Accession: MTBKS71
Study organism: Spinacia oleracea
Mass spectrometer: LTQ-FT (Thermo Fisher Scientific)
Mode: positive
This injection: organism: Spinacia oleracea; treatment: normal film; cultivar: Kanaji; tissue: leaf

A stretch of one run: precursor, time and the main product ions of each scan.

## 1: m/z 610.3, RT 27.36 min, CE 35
592.2 3
591.3 3
578.3 8
577.2 24
449.2 21
448.1 100
437.3 3
436.2 12
434.2 4
398.2 24
397.2 99
380.2 2
368.1 12
366.3 6
365.2 13
336.1 3
236.2 9
224.1 3
195.1 17
192.1 3
174.1 3

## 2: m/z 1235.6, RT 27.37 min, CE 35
1177.8 100
1096.4 66
986.9 31

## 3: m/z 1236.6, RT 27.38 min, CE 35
1068.3 100

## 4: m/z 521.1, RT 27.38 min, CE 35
345.1 100

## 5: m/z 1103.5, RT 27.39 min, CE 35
1085.6 22
1084.6 44
1045.4 16
1044.3 21
989.3 7
971.2 6
893.1 9
892.4 14
891.4 5
875.6 12
858.2 5
835.3 6
746.4 5
745.5 4
667.3 22
666.3 100
665.2 59
649.2 9
648.3 46
647.2 25
616.4 5
609.4 5
608.2 17
607.1 12
599.5 4
536.6 9
514.4 7
487.6 5
487.0 9
486.2 37
485.3 19
392.3 5
372.2 8
357.1 6
340.3 5
339.2 10

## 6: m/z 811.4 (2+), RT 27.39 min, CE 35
1223.5 2
1222.4 8
1221.5 11
1166.6 4
1165.5 17
1164.5 19
1066.4 7
1065.4 10
995.5 3
994.4 5
794.0 5
793.1 7
788.5 12
787.7 7
737.4 21
736.6 100
728.4 2
727.7 6
723.1 11
722.3 13
681.0 11
680.0 69
671.2 2
666.9 3
666.0 21
308.2 3

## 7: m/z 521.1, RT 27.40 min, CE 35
345.1 100

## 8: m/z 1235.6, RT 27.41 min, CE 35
1060.9 76
883.2 100

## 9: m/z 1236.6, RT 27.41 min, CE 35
936.3 100
576.5 72

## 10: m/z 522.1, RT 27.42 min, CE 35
346.1 84
345.0 100

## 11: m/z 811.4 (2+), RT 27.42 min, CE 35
1223.6 3
1222.5 8
1221.5 10
1166.6 4
1165.5 14
1164.5 19
1066.5 5
1065.4 8
995.4 2
994.4 4
793.9 5
793.1 6
789.0 3
788.0 15
737.4 14
736.6 100
728.5 2
727.7 5
723.4 3
722.6 16
681.0 8
680.1 70
671.2 2
666.5 13
665.8 11
439.2 2
308.2 3

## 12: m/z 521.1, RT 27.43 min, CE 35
345.1 100

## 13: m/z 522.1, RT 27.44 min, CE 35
346.1 62
345.1 100

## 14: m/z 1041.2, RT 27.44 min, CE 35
865.0 100
701.0 20

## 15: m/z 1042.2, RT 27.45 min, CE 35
686.1 100
446.5 97

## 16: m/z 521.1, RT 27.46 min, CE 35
345.1 100

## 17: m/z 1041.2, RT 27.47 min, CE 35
829.3 100

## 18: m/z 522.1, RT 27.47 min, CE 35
346.1 69
345.1 100

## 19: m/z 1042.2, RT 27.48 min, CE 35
801.2 18
747.6 100
717.5 37

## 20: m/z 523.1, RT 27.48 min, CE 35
347.1 53
346.1 100
345.2 57

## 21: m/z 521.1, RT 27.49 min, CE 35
345.0 100

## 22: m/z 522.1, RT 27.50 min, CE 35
346.1 60
345.1 100

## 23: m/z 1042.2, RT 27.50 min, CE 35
848.4 100
657.4 39

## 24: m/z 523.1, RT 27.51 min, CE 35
347.1 43
346.1 100
345.2 62

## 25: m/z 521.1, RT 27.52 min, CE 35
345.1 100

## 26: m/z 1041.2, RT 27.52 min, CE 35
689.1 63
597.2 100
580.3 33

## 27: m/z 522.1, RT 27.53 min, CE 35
346.0 59
345.1 100

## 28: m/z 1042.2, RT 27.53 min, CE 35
890.6 79
705.0 99
703.2 100

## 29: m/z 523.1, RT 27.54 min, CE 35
347.1 36
346.1 100
345.1 49

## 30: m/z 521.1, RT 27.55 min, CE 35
345.1 100

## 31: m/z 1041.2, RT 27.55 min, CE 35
1013.8 62
805.2 100

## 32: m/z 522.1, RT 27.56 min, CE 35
346.1 64
345.1 100

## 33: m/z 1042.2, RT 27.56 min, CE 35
1005.9 31
792.6 100
750.5 43
705.2 71
625.4 28

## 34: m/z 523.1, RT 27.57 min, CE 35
347.1 100
346.1 83
345.1 61

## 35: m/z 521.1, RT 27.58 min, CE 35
345.0 100

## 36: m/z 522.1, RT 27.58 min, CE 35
346.1 74
345.1 100

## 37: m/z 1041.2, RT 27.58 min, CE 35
926.1 100
613.4 27

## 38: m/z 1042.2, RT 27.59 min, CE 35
1022.2 100
1017.5 10
941.6 30
863.4 20

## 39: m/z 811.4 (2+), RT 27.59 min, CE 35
1359.5 2
1223.4 3
1222.5 8
1221.5 14
1166.5 7
1165.5 17
1164.5 25
1137.7 3
1066.5 8
1065.4 10
1037.5 2
995.5 4
994.4 6
793.9 5
793.0 8
788.8 5
788.1 17
738.1 3
736.9 93
736.3 56
728.4 3
727.6 9
723.5 6
722.7 20
680.9 14
680.1 100
671.2 2
667.0 6
666.1 34
609.2 2
456.2 2
308.3 5

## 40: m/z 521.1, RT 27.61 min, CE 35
345.1 100
